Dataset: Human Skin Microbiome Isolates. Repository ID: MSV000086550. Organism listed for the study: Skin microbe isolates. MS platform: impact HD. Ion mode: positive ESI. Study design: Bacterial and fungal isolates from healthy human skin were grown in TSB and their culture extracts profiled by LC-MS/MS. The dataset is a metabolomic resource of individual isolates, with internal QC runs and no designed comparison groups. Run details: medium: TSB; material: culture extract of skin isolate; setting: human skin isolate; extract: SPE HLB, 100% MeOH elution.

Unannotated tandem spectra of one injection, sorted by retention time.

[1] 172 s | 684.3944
230.0952 (100), 243.1170 (91), 356.2082 (48)
681.3235 (19), 215.1196 (17), 231.0982 (13)
244.1199 (13), 455.2808 (11), 357.2115 (11)
682.3265 (9), 213.0671 (9), 329.1709 (8)
86.0607 (8), 427.2848 (6), 185.1426 (5)
552.2780 (4), 133.0321 (4), 456.2838 (3)
342.1912 (3), 328.2130 (3), 70.0264 (3)
213.1402 (2)

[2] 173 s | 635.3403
314.1588 (100), 217.0997 (43), 315.1617 (17)
296.1474 (10), 183.1260 (7), 211.1245 (6)
70.0265 (6), 245.1104 (6), 427.2490 (5)
86.0607 (5), 419.2237 (5), 277.0699 (4)
391.2256 (4), 218.1027 (4), 195.0912 (4)
413.2341 (4), 196.0387 (3), 229.1369 (3)
126.0256 (3), 294.1685 (3), 209.0713 (3)
181.0743 (3)

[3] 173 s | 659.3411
245.0967 (100), 217.1142 (23), 489.2299 (13)
246.0999 (13), 268.1503 (8), 70.0263 (6)
392.1740 (6), 657.3228 (5), 490.2331 (4)
171.0889 (4), 218.1174 (4), 387.2308 (4)
169.0731 (3), 415.2266 (3), 316.1532 (2)

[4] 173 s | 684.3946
230.0952 (100), 243.1168 (93), 356.2083 (46)
215.1193 (20), 681.3218 (16), 244.1194 (13)
231.0981 (12), 357.2115 (11), 455.2812 (10)
213.0672 (8), 86.0609 (7), 682.3258 (7)
329.1705 (7), 427.2843 (6), 185.1423 (6)
552.2780 (4), 70.0263 (4), 133.0321 (4)
342.1919 (3), 456.2838 (3), 328.2114 (3)
213.1403 (2)

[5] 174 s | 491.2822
229.1362 (100), 136.0475 (44), 245.1115 (17)
70.0262 (15), 230.1393 (15), 235.1261 (15)
183.1265 (7), 120.0506 (5), 227.0840 (5)
199.0870 (5), 137.0507 (4), 344.1701 (4)
217.1142 (4), 215.1193 (4), 266.0984 (3)
236.1293 (3), 351.1920 (3), 229.1001 (3)
246.1138 (3)

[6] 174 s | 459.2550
263.1233 (100), 360.1821 (70), 169.1094 (35)
197.1072 (22), 70.0263 (21), 264.1267 (19)
361.1849 (16), 126.0255 (10), 98.0264 (7)
195.0911 (6), 170.1131 (4), 72.0422 (3)
167.0938 (3), 110.0394 (3), 166.0617 (3)
120.0505 (2), 198.1107 (2), 215.1194 (2)

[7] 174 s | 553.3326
229.1366 (100), 212.0832 (45), 70.0263 (27)
222.1049 (24), 183.1261 (24), 86.0606 (24)
343.1871 (22), 120.0495 (19), 211.1242 (19)
325.1745 (18), 244.1118 (17), 326.1613 (17)
553.3335 (17), 136.0471 (16), 344.1721 (16)
213.1029 (15), 309.1318 (15), 205.0770 (13)
440.2448 (13), 245.1072 (13), 231.0910 (12)
129.0724 (12)

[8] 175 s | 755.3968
229.1365 (100), 440.2443 (75), 212.0831 (69)
441.2472 (21), 230.1397 (13), 184.0853 (12)
527.2432 (10), 213.0860 (8), 343.1876 (8)
755.3959 (8), 316.1387 (7), 244.1119 (7)
167.0571 (7), 413.1957 (6), 86.0608 (6)
309.1358 (6), 195.0551 (5), 423.2182 (5)
70.0263 (4), 482.2209 (4), 326.1604 (4)
510.2162 (4)

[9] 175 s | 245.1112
154.0477 (100), 120.0504 (100), 98.0261 (27)
70.0261 (17), 172.0878 (17), 153.0396 (14)
103.0212 (11), 245.1115 (7), 217.1139 (7)
155.0512 (5), 121.0535 (5), 137.0429 (3)
126.0490 (3), 131.0201 (3), 111.9945 (3)
105.0369 (3), 148.0488 (3), 125.0413 (2)
91.0192 (2)

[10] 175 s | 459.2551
263.1233 (100), 360.1815 (66), 169.1092 (34)
70.0263 (20), 197.1072 (19), 264.1262 (17)
361.1848 (15), 126.0254 (9), 98.0262 (8)
348.1785 (6), 195.0916 (4), 170.1127 (4)
72.0420 (3), 166.0620 (3), 167.0935 (2)
198.1097 (2), 215.1191 (2)

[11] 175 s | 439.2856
229.1363 (100), 326.1959 (70), 183.1263 (23)
70.0263 (16), 211.1238 (15), 230.1395 (14)
327.1988 (14), 86.0607 (9), 126.0254 (9)
98.0262 (8), 195.0913 (4), 184.1294 (3)
167.0938 (2), 212.1274 (2)

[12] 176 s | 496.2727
183.1264 (100), 266.0981 (100), 351.1925 (87)
70.0264 (42), 183.0536 (27), 352.1958 (21)
267.1003 (16), 238.1010 (16), 184.1301 (13)
215.1197 (9), 169.0381 (9), 211.1241 (9)
86.0604 (9), 379.1898 (8), 155.0562 (8)
328.2117 (5), 263.1243 (5), 229.1364 (4)
120.0510 (4), 136.0468 (4), 71.0294 (4)
116.0397 (4)

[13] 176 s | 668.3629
229.1366 (100), 212.0832 (54), 440.2444 (38)
230.1396 (14), 184.0856 (12), 441.2475 (10)
201.1027 (10), 167.0571 (8), 343.1869 (7)
309.1355 (7), 213.0858 (7), 195.0554 (6)
326.1601 (6), 70.0263 (5), 423.2167 (4)
229.1011 (3), 264.1190 (3), 377.2107 (2)
292.1155 (2), 183.1267 (2)

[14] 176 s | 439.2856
229.1364 (100), 326.1959 (65), 183.1264 (22)
70.0262 (16), 230.1396 (15), 327.1988 (13)
211.1240 (13), 86.0605 (9), 126.0253 (9)
98.0260 (7), 195.0912 (4), 184.1299 (3)
167.0932 (2)

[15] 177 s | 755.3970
229.1364 (100), 440.2451 (69), 212.0835 (64)
244.1122 (36), 441.2477 (18), 230.1395 (14)
184.0853 (12), 343.1874 (8), 316.1390 (8)
527.2421 (7), 201.1030 (7), 213.0866 (7)
86.0607 (7), 167.0575 (6), 309.1364 (6)
70.0261 (6), 195.0552 (5), 413.1950 (5)
301.1374 (4), 230.0963 (4), 245.1119 (4)
755.3953 (4)

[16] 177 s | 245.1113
154.0478 (100), 120.0502 (100), 98.0264 (30)
70.0266 (18), 172.0879 (16), 153.0405 (14)
103.0214 (10), 217.1149 (7), 121.0546 (5)
131.0199 (4), 245.1122 (4), 126.0497 (4)
155.0503 (4), 137.0429 (4), 125.0418 (3)
111.9943 (3), 91.0198 (2), 148.0495 (2)

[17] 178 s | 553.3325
326.1960 (100), 229.1363 (86), 200.1185 (28)
327.1988 (22), 230.1395 (12), 228.1157 (6)
70.0263 (5), 155.0921 (5), 195.0914 (4)
183.0901 (4), 126.0255 (4), 201.1211 (3)
86.0607 (3), 325.1755 (3), 141.0746 (3)
328.2015 (2), 167.0937 (2)

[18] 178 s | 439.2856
229.1362 (100), 326.1958 (65), 183.1264 (25)
70.0264 (19), 211.1240 (17), 327.1988 (14)
230.1398 (14), 86.0607 (11), 126.0254 (10)
98.0261 (8), 195.0913 (4), 184.1303 (3)
213.1027 (3), 167.0927 (2), 142.0958 (2)

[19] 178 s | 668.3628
258.1289 (100), 229.1366 (39), 212.0831 (21)
161.0673 (19), 169.1094 (15), 440.2444 (14)
310.1999 (13), 259.1319 (12), 213.1400 (12)
197.1076 (10), 454.2607 (10), 185.1424 (7)
230.1396 (6), 241.1013 (5), 441.2469 (4)
70.0265 (4), 409.2735 (4), 184.0857 (4)
144.0385 (4), 201.1027 (3), 326.1609 (3)
167.0568 (3)

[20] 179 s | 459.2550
263.1236 (100), 360.1819 (63), 169.1092 (35)
70.0261 (24), 197.1071 (20), 264.1263 (19)
361.1849 (13), 126.0253 (10), 120.0505 (7)
98.0262 (6), 195.0923 (6), 348.1797 (5)
129.0728 (5), 86.0603 (5), 217.1152 (5)
166.0616 (4), 215.1197 (4), 430.2490 (4)
213.0467 (3), 167.0936 (3), 72.0421 (3)
170.1118 (3)

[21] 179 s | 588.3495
263.1340 (100), 183.1266 (71), 211.1243 (68)
235.1372 (42), 344.1714 (38), 326.1960 (29)
473.2821 (25), 122.0413 (23), 227.0847 (22)
264.1372 (17), 229.1369 (17), 116.0397 (17)
588.3481 (14), 217.1138 (14), 445.2859 (12)
360.1920 (11), 199.0865 (11), 212.1273 (11)
184.1303 (9), 229.0993 (9), 70.0263 (9)
266.1347 (7)

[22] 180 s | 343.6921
214.1104 (100), 229.1363 (53), 169.0842 (50)
70.0264 (43), 197.0820 (38), 112.0555 (25)
311.1703 (21), 186.1124 (19), 155.0559 (18)
157.0829 (17), 217.1143 (15), 127.0576 (11)
142.0695 (10), 120.0504 (10), 215.1128 (9)
154.0716 (8), 274.1400 (6), 310.1866 (6)
294.1423 (6), 140.0546 (5), 183.1269 (5)
230.1397 (5)

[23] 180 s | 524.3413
169.1094 (100), 197.1072 (69), 213.1399 (21)
185.1423 (21), 116.0396 (20), 310.2003 (16)
312.1794 (14), 70.0263 (12), 170.1129 (12)
217.1140 (12), 136.0476 (10), 233.1102 (10)
120.0506 (9), 261.1077 (9), 198.1103 (9)
245.1115 (8), 215.1197 (7), 263.1234 (7)
211.1243 (6), 86.0605 (6), 229.1358 (4)
313.1827 (4)

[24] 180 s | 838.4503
594.3243 (100), 838.4500 (77), 365.2093 (64)
337.2131 (57), 595.3269 (34), 230.0957 (30)
609.3395 (26), 366.2128 (15), 252.1183 (12)
245.1116 (12), 338.2152 (11), 183.1267 (11)
610.3428 (10), 577.2976 (9), 581.3442 (8)
217.1139 (7), 155.0556 (7), 741.3968 (7)
596.3309 (6), 440.2452 (6), 428.2080 (6)
399.1957 (5)

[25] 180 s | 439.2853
183.1264 (100), 211.1241 (88), 229.1364 (33)
116.0397 (19), 326.1961 (17), 70.0263 (16)
184.1297 (13), 86.0606 (12), 212.1273 (11)
324.2163 (11), 439.2860 (5), 126.0256 (5)
98.0262 (5), 230.1394 (4), 327.1990 (3)
325.2198 (2)

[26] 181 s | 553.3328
326.1960 (100), 229.1365 (83), 200.1184 (23)
327.1992 (20), 230.1397 (12), 228.1160 (6)
70.0263 (5), 155.0923 (4), 195.0916 (4)
126.0255 (4), 183.0907 (4), 201.1202 (3)
86.0607 (3), 325.1756 (3), 328.2019 (3)
141.0750 (2)

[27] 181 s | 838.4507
594.3243 (100), 838.4503 (74), 365.2096 (69)
337.2131 (62), 595.3271 (35), 230.0956 (33)
609.3394 (26), 366.2130 (15), 252.1187 (14)
245.1111 (14), 338.2165 (13), 428.2081 (12)
183.1266 (12), 610.3436 (11), 577.2965 (9)
155.0560 (8), 217.1137 (8), 581.3441 (8)
741.3959 (7), 596.3290 (6), 440.2451 (6)
399.1952 (6)

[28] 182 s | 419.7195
230.0954 (100), 155.0559 (64), 337.2128 (53)
183.1265 (48), 217.1142 (41), 70.0262 (32)
213.0671 (32), 252.1185 (31), 245.1113 (29)
399.1955 (25), 365.2094 (20), 240.1537 (14)
133.0324 (11), 231.0973 (11), 338.2154 (11)
127.0576 (10), 120.0504 (10), 156.0585 (7)
218.1175 (7), 167.0478 (6), 400.1976 (6)
86.0608 (6)

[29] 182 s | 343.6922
214.1102 (100), 229.1361 (53), 70.0263 (52)
169.0842 (50), 197.0822 (39), 112.0552 (26)
311.1705 (22), 186.1128 (22), 157.0826 (19)
155.0563 (19), 217.1143 (16), 127.0575 (12)
120.0505 (12), 215.1129 (10), 142.0697 (9)
154.0712 (7), 140.0536 (7), 274.1394 (7)
294.1437 (6), 230.1393 (6), 310.1857 (5)
183.1276 (5)

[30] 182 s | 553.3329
326.1960 (100), 229.1363 (92), 200.1182 (23)
327.1991 (20), 360.1826 (14), 263.1234 (14)
230.1397 (12), 70.0264 (7), 195.0916 (5)
228.1159 (5), 126.0254 (5), 155.0921 (5)
201.1041 (4), 183.0901 (4), 86.0607 (3)
325.1751 (3), 328.2018 (2), 98.0263 (2)
141.0746 (2), 167.0934 (2)

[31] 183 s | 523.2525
263.1233 (100), 136.0476 (53), 217.1142 (28)
233.1106 (22), 261.1076 (21), 70.0263 (17)
120.0504 (15), 245.1110 (15), 264.1270 (14)
235.1264 (13), 116.0397 (9), 137.0515 (5)
218.1173 (5), 360.1828 (5), 408.1845 (5)
523.2507 (4), 262.1104 (4), 234.1134 (4)
169.1095 (3), 246.1149 (3), 166.0616 (3)
426.1961 (3)

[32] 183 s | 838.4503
365.2097 (100), 595.3113 (90), 337.2130 (79)
594.3250 (68), 838.4514 (43), 609.3401 (38)
428.2083 (30), 245.1114 (28), 596.3116 (27)
284.1099 (23), 231.0802 (21), 366.2121 (20)
230.0953 (19), 252.1187 (19), 643.3290 (17)
338.2162 (17), 183.1267 (16), 155.0558 (15)
397.1998 (15), 326.1953 (14), 217.1136 (14)
610.3415 (13)

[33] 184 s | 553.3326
326.1960 (100), 229.1365 (81), 263.1237 (81)
360.1825 (78), 200.1187 (21), 327.1991 (20)
230.1398 (10), 70.0264 (9), 195.0916 (8)
126.0254 (8), 171.1250 (6), 228.1157 (5)
155.0918 (4), 167.0933 (4), 199.1233 (3)
183.0897 (3), 213.1036 (3), 201.1041 (3)
201.1181 (3), 98.0261 (3), 86.0610 (3)
325.1759 (3)

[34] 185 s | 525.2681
263.1233 (100), 136.0478 (64), 217.1140 (41)
261.1071 (32), 233.1107 (32), 70.0264 (25)
120.0505 (25), 245.1115 (23), 264.1264 (20)
116.0398 (19), 235.1267 (11), 360.1819 (11)
218.1184 (7), 229.1364 (7), 408.1834 (6)
137.0514 (6), 523.2530 (6), 213.1036 (6)
215.1190 (5), 262.1106 (5), 183.1271 (5)
86.0606 (4)

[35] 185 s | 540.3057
215.1196 (100), 200.1184 (48), 185.1419 (17)
201.1031 (14), 308.1848 (13), 86.0610 (13)
216.1227 (12), 155.0921 (12), 213.1403 (12)
183.0901 (11), 70.0262 (10), 409.2382 (9)
537.3004 (9), 211.1247 (9), 183.1270 (9)
228.1165 (8), 316.1741 (8), 229.1358 (7)
391.2290 (6), 141.0752 (6), 538.3018 (5)
195.0913 (5)

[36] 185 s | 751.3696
489.2308 (100), 751.3688 (85), 263.1234 (82)
326.1602 (57), 261.1080 (51), 233.1108 (33)
490.2332 (30), 360.1824 (28), 166.0617 (27)
197.1074 (26), 169.1097 (23), 461.2348 (20)
136.0474 (16), 264.1266 (14), 392.1737 (13)
209.0723 (13), 342.1712 (13), 588.3016 (11)
374.1620 (11), 327.1632 (10), 262.1109 (8)
341.1720 (8)

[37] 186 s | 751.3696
489.2302 (100), 263.1234 (81), 751.3689 (78)
326.1596 (58), 261.1077 (52), 233.1105 (32)
490.2331 (30), 197.1073 (30), 360.1828 (30)
166.0617 (26), 169.1094 (25), 461.2346 (20)
136.0476 (16), 343.1857 (15), 264.1263 (15)
209.0721 (14), 392.1737 (13), 342.1711 (13)
327.1632 (11), 374.1615 (11), 588.3019 (10)
262.1108 (9)

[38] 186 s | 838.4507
838.4496 (100), 594.3240 (72), 365.2095 (56)
337.2126 (47), 595.3248 (26), 230.0952 (26)
609.3398 (20), 245.1109 (11), 252.1177 (11)
366.2119 (10), 338.2160 (10), 183.1267 (9)
577.2978 (8), 581.3436 (8), 610.3420 (8)
155.0554 (8), 440.2455 (6), 217.1138 (6)
741.3963 (5), 596.3259 (5), 821.4210 (5)
399.1955 (5)

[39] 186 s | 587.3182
286.1615 (100), 183.1267 (96), 155.0557 (54)
211.1249 (53), 229.1367 (43), 127.0570 (31)
70.0262 (29), 344.1717 (22), 284.1251 (21)
217.1139 (20), 245.1109 (20), 227.0844 (19)
120.0506 (19), 287.1647 (18), 244.1120 (17)
326.1958 (16), 86.0613 (13), 263.1284 (13)
258.1294 (12), 215.1194 (12), 199.0869 (12)
235.1301 (11)

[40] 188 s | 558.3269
263.1235 (100), 360.1820 (93), 361.1856 (24)
264.1266 (19), 206.0970 (9), 70.0263 (9)
171.1251 (8), 229.1356 (7), 195.0913 (6)
126.0252 (6), 199.1229 (4), 362.1873 (3)
230.1405 (2), 327.1998 (2), 167.0935 (2)
166.0621 (2), 326.1962 (2)

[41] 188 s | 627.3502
229.1365 (100), 383.2206 (98), 286.1623 (46)
217.1142 (41), 245.1116 (29), 155.0557 (26)
360.1826 (23), 384.2232 (23), 627.3494 (17)
263.1236 (17), 218.1175 (17), 230.1394 (16)
246.1148 (14), 70.0264 (10), 361.1845 (9)
530.2954 (9), 337.2123 (9), 287.1654 (8)
264.1264 (7), 127.0575 (7), 270.1292 (7)
183.1264 (6)

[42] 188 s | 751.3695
344.1719 (100), 489.2301 (61), 263.1231 (58)
751.3685 (46), 326.1595 (45), 261.1073 (35)
227.0845 (35), 588.3015 (30), 217.1139 (27)
245.1116 (26), 360.1831 (25), 233.1107 (23)
197.1072 (23), 229.1367 (20), 166.0620 (19)
169.1089 (17), 461.2341 (17), 490.2313 (17)
244.1123 (16), 343.1870 (16), 199.0871 (16)
264.1262 (14)

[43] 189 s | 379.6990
217.1140 (100), 245.1115 (53), 227.0843 (42)
199.0867 (33), 70.0263 (31), 268.1503 (26)
143.0907 (26), 229.0999 (23), 344.1721 (23)
171.0890 (22), 72.0423 (20), 118.0557 (19)
120.0505 (19), 169.0730 (16), 183.0904 (15)
218.1174 (14), 169.1092 (10), 102.0219 (10)
326.1605 (9), 141.0750 (8), 246.1147 (8)
197.1070 (7)

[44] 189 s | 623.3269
217.1143 (100), 245.1115 (74), 263.1236 (45)
360.1823 (38), 235.1264 (24), 136.0475 (24)
116.0398 (13), 218.1175 (13), 246.1148 (11)
540.0044 (9), 361.1856 (9), 70.0263 (8)
120.0504 (7), 264.1269 (6), 229.1363 (6)
383.2203 (6), 261.1075 (5), 523.2521 (4)
233.1106 (4), 477.9848 (3), 236.1298 (3)
408.1850 (3)

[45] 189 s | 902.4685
229.1363 (100), 440.2460 (65), 212.0835 (28)
902.4682 (22), 530.2942 (19), 350.1238 (18)
441.2439 (16), 230.1392 (14), 435.2165 (10)
463.2147 (9), 674.3137 (9), 344.1698 (8)
428.2091 (8), 531.2971 (7), 155.0555 (7)
245.1105 (7), 360.1814 (7), 120.0502 (6)
244.1121 (6), 343.1873 (5), 302.1379 (5)
332.1128 (5)

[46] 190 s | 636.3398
233.1102 (100), 261.1075 (65), 244.1127 (35)
376.1776 (28), 279.1194 (20), 233.1473 (18)
183.1269 (17), 120.0503 (15), 116.0395 (15)
234.1142 (15), 70.0262 (15), 261.1434 (15)
229.1367 (13), 211.1248 (13), 262.1103 (13)
337.2127 (11), 147.0491 (11), 245.1132 (10)
136.0476 (8), 155.0557 (8), 377.1818 (7)
196.0512 (7)

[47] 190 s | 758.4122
344.1716 (100), 588.3016 (29), 227.0844 (29)
217.1145 (19), 345.1744 (19), 245.1109 (13)
589.3051 (11), 268.1505 (10), 199.0867 (9)
229.0997 (7), 491.2476 (6), 758.4118 (6)
247.1122 (5), 387.2309 (4), 326.1596 (4)
415.2269 (4), 70.0263 (4), 471.2197 (4)
228.0876 (3), 229.1365 (3), 218.1178 (3)
171.0886 (3)

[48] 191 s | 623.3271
217.1141 (100), 245.1115 (71), 263.1237 (49)
540.0038 (38), 360.1822 (34), 136.0476 (27)
235.1264 (23), 229.1362 (22), 383.2205 (15)
477.9849 (14), 116.0395 (13), 218.1174 (13)
558.0142 (12), 70.0262 (11), 246.1146 (10)
326.1951 (9), 475.9893 (8), 393.9622 (8)
361.1847 (7), 455.9825 (7), 264.1265 (7)
120.0507 (7)

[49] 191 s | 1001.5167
1001.5158 (100), 594.3243 (38), 365.2090 (21)
337.2132 (15), 772.4071 (14), 229.1371 (14)
230.0956 (13), 595.3279 (12), 530.2954 (9)
741.3961 (8), 744.4097 (7), 773.4109 (7)
261.1089 (4), 984.4916 (4), 338.2162 (4)
366.2115 (4), 577.2974 (4), 440.2450 (4)
155.0562 (3), 531.2991 (3), 183.1268 (3)
233.1106 (3)

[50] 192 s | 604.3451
166.0364 (100), 279.1307 (68), 211.1241 (63)
183.1265 (59), 326.1953 (28), 376.1895 (24)
251.1336 (24), 229.1367 (19), 261.1183 (18)
489.2776 (17), 277.1148 (16), 110.0393 (16)
249.1182 (14), 164.0207 (14), 116.0397 (14)
164.0573 (12), 277.1507 (12), 280.1340 (11)
138.0384 (9), 346.1783 (9), 167.0397 (8)
212.1270 (8)

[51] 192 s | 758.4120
344.1713 (100), 227.0842 (31), 588.3016 (29)
229.1366 (21), 217.1135 (19), 345.1747 (19)
245.1107 (16), 758.4123 (14), 756.4059 (13)
589.3038 (12), 491.2473 (8), 199.0867 (8)
229.1000 (7), 326.1957 (6), 268.1508 (6)
714.3987 (5), 70.0264 (5), 171.0890 (4)
326.1596 (4), 415.2274 (4), 247.1111 (4)
244.1122 (4)

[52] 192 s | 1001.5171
1001.5164 (100), 594.3246 (41), 365.2097 (26)
337.2130 (19), 229.1361 (16), 772.4089 (16)
595.3232 (15), 230.0960 (14), 741.3953 (11)
773.4105 (9), 497.2680 (9), 744.4174 (7)
530.2968 (7), 261.1091 (6), 326.1958 (6)
440.2443 (6), 233.1090 (5), 244.1131 (5)
366.2113 (5), 428.2082 (4), 217.1136 (4)
512.2855 (4)

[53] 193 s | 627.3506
229.1366 (100), 383.2207 (94), 286.1622 (39)
627.3505 (27), 155.0559 (24), 384.2242 (23)
217.1141 (22), 245.1113 (17), 230.1398 (16)
326.1956 (13), 327.1999 (11), 530.2950 (9)
360.1826 (8), 287.1655 (8), 337.2135 (7)
70.0264 (7), 263.1236 (7), 270.1298 (7)
252.1177 (6), 127.0571 (6), 183.1266 (5)
624.0347 (5)

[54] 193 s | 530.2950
229.1363 (100), 155.0558 (49), 127.0573 (38)
230.1396 (15), 70.0263 (12), 120.0504 (8)
284.1250 (8), 183.1267 (4), 156.0584 (4)
217.1141 (4), 302.1378 (4), 128.0603 (3)
274.1397 (3), 376.2146 (3), 245.1110 (2)

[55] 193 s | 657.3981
360.1823 (100), 263.1236 (46), 361.1855 (25)
199.1230 (14), 264.1271 (8), 171.1254 (8)
459.2549 (5), 197.1071 (4), 195.0913 (3)
169.1096 (3), 362.1889 (3), 126.0256 (2)
296.1841 (2), 70.0265 (2), 298.1992 (2)

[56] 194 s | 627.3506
229.1364 (100), 383.2205 (77), 286.1623 (34)
155.0557 (25), 627.3502 (24), 326.1958 (23)
384.2233 (20), 230.1394 (19), 327.1995 (19)
217.1142 (19), 245.1113 (18), 624.0346 (12)
70.0261 (10), 360.1810 (9), 183.1268 (8)
337.2124 (8), 530.2957 (7), 263.1243 (7)
157.0722 (6), 252.1174 (6), 287.1649 (5)
211.1243 (5)

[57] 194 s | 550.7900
230.0954 (100), 337.2129 (36), 365.2095 (26)
136.0475 (19), 235.1264 (18), 213.0675 (14)
183.1269 (14), 217.1142 (14), 231.0984 (13)
155.0556 (13), 252.1182 (12), 245.1116 (11)
263.1238 (9), 338.2165 (9), 70.0263 (9)
399.1954 (8), 366.2129 (6), 133.0322 (6)
240.1535 (5), 360.1819 (4), 236.1293 (3)
326.1957 (3)

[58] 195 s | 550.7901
230.0953 (100), 337.2129 (36), 365.2092 (25)
136.0476 (19), 235.1262 (18), 213.0673 (15)
183.1267 (14), 217.1141 (14), 231.0981 (13)
155.0555 (13), 252.1180 (11), 245.1113 (11)
263.1234 (10), 338.2160 (9), 70.0263 (8)
399.1948 (7), 133.0321 (6), 366.2118 (6)
240.1528 (5), 360.1825 (4), 236.1291 (3)
246.1143 (2)

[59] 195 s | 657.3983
360.1821 (100), 263.1235 (49), 361.1854 (26)
199.1232 (14), 171.1255 (8), 264.1267 (8)
197.1071 (5), 459.2553 (5), 195.0912 (4)
362.1876 (3), 169.1097 (3), 126.0252 (3)
229.1359 (2), 298.1996 (2), 70.0265 (2)
296.1836 (2)

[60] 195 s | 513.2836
245.0969 (100), 171.1251 (32), 455.2607 (29)
342.1706 (28), 472.2875 (15), 246.1004 (14)
427.2647 (13), 120.0505 (13), 217.1142 (12)
70.0260 (11), 456.2625 (11), 358.2031 (10)
199.1233 (9), 343.1739 (7), 486.2666 (7)
195.0913 (6), 227.0839 (6), 428.2684 (5)
473.2915 (5), 229.1367 (5), 209.0724 (5)
126.0256 (4)

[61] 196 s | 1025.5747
827.4343 (100), 828.4372 (47), 781.4637 (42)
1025.5725 (41), 583.3231 (36), 782.4669 (19)
829.4404 (13), 455.2604 (12), 584.3270 (12)
342.1708 (10), 653.4035 (7), 245.0973 (7)
682.3948 (6), 373.1629 (5), 783.4692 (5)
472.2878 (4), 355.1514 (4), 654.4048 (4)
486.2657 (4), 555.3312 (4), 456.2636 (3)
427.2632 (3)

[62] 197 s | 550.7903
230.0952 (100), 337.2128 (37), 365.2092 (26)
136.0475 (19), 235.1262 (18), 183.1265 (17)
213.0675 (16), 217.1140 (15), 155.0560 (14)
231.0975 (12), 263.1234 (12), 245.1112 (12)
252.1181 (11), 70.0262 (10), 399.1954 (9)
338.2157 (8), 366.2123 (6), 133.0320 (5)
240.1532 (5), 360.1827 (4), 211.1243 (3)
236.1292 (3)

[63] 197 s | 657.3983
360.1823 (100), 263.1238 (48), 361.1853 (25)
199.1233 (14), 264.1270 (9), 171.1253 (8)
459.2555 (5), 197.1075 (5), 229.1364 (5)
195.0923 (4), 169.1099 (3), 70.0266 (3)
362.1896 (3), 296.1840 (3), 126.0255 (2)
395.2580 (2), 200.1256 (2), 298.1989 (2)
